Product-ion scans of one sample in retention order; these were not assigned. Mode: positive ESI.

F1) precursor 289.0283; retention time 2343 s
# peak_mz, height
289.027, 155
237.908, 85
160.040, 358
129.996, 999
95.037, 41

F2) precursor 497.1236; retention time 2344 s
# peak_mz, height
299.055, 65
278.309, 33
271.060, 50
257.044, 173
244.027, 32
229.050, 40
164.038, 127
130.050, 999
122.028, 289
102.065, 31
84.045, 132

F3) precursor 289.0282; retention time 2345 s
# peak_mz, height
289.028, 199
260.918, 36
237.909, 74
160.040, 249
129.996, 999

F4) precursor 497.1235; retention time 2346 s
# peak_mz, height
460.090, 39
358.079, 35
317.068, 39
309.733, 41
299.056, 179
257.046, 190
164.038, 74
163.952, 42
130.050, 999
122.027, 274
121.148, 36
84.046, 173
74.057, 37
69.948, 34

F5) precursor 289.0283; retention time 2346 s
# peak_mz, height
289.028, 219
237.910, 45
160.040, 334
129.996, 999
90.978, 36

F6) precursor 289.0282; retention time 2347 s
# peak_mz, height
289.027, 216
237.908, 128
160.040, 179
129.996, 999

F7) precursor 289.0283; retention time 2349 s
# peak_mz, height
289.027, 251
237.909, 122
160.040, 338
129.996, 999
128.032, 34

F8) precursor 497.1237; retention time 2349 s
# peak_mz, height
488.461, 54
317.065, 55
299.056, 76
284.059, 53
257.045, 209
173.935, 46
164.038, 78
130.050, 999
122.028, 248
84.045, 72
80.983, 40

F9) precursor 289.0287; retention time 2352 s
# peak_mz, height
289.029, 119
237.909, 126
160.040, 301
129.996, 999
111.986, 54
90.977, 55
82.096, 50
67.012, 48
57.088, 45
52.926, 41

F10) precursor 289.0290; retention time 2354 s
# peak_mz, height
289.027, 109
265.894, 102
237.909, 129
160.039, 111
157.951, 57
129.996, 999
90.977, 60

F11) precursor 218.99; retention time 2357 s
# peak_mz, height
191.240, 36
190.963, 631
172.953, 999
154.942, 205
136.931, 48
56.077, 31

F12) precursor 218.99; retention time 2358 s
# peak_mz, height
195.970, 39
190.963, 541
172.953, 999
154.942, 187
136.933, 34

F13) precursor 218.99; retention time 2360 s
# peak_mz, height
195.969, 73
190.963, 546
172.953, 999
154.943, 198
136.931, 39
87.890, 33

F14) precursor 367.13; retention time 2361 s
# peak_mz, height
258.850, 45
253.183, 50
220.080, 70
204.102, 999
192.085, 199
176.108, 204
159.017, 45
136.076, 85
95.870, 39

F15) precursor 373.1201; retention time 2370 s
# peak_mz, height
373.120, 999
290.147, 70
285.104, 154
244.077, 659
203.150, 81
184.004, 158
152.053, 114
91.058, 70
85.925, 68
51.948, 56

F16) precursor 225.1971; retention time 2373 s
# peak_mz, height
225.196, 999
188.180, 39
100.113, 307
85.102, 67
71.086, 63
65.002, 28
57.071, 135

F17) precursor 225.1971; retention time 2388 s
# peak_mz, height
225.197, 999
100.113, 360
80.940, 36
71.087, 83
57.071, 190

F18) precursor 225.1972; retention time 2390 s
# peak_mz, height
225.196, 999
151.000, 30
143.118, 51
119.961, 33
100.113, 307
85.103, 42
71.087, 120
57.071, 162

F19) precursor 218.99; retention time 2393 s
# peak_mz, height
213.980, 41
190.963, 570
172.952, 999
154.942, 248
150.055, 33
149.095, 32
127.983, 36
112.949, 32
81.065, 31

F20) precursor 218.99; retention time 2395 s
# peak_mz, height
208.205, 33
195.970, 38
190.963, 621
172.953, 999
154.942, 272
136.931, 44
99.903, 32

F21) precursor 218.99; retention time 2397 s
# peak_mz, height
204.810, 31
195.968, 38
190.963, 636
172.953, 999
154.942, 204

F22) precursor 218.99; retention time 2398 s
# peak_mz, height
195.969, 51
190.963, 633
172.953, 999
154.943, 156
136.931, 33

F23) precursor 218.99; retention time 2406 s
# peak_mz, height
190.963, 596
172.953, 999
159.961, 31
154.943, 197
136.932, 48

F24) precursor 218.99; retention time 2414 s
# peak_mz, height
190.964, 580
182.194, 36
172.953, 999
154.942, 221
136.932, 46
101.020, 33

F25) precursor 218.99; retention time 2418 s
# peak_mz, height
213.981, 31
199.820, 30
195.969, 44
190.963, 648
172.952, 999
154.942, 199
136.932, 43

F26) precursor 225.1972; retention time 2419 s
# peak_mz, height
225.196, 999
209.755, 34
143.118, 53
100.113, 299
85.102, 51
71.087, 49
67.982, 25
57.071, 135

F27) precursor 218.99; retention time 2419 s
# peak_mz, height
195.968, 44
190.963, 565
172.953, 999
154.942, 220
136.932, 42

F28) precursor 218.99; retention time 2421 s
# peak_mz, height
190.963, 468
172.952, 999
154.942, 246

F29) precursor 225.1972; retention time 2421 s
# peak_mz, height
225.196, 999
160.987, 51
100.113, 283
85.102, 38
81.032, 29
71.087, 72
57.071, 263

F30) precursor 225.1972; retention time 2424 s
# peak_mz, height
225.196, 999
132.036, 33
100.113, 310
95.086, 43
85.102, 43
83.086, 38
71.086, 137
57.071, 175

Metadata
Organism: Streptomyces coelicolor
Acquired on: Diones UltiMate 3000
Preparation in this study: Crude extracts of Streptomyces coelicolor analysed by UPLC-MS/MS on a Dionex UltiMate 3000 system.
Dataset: Streptomyces data August 2019
MassIVE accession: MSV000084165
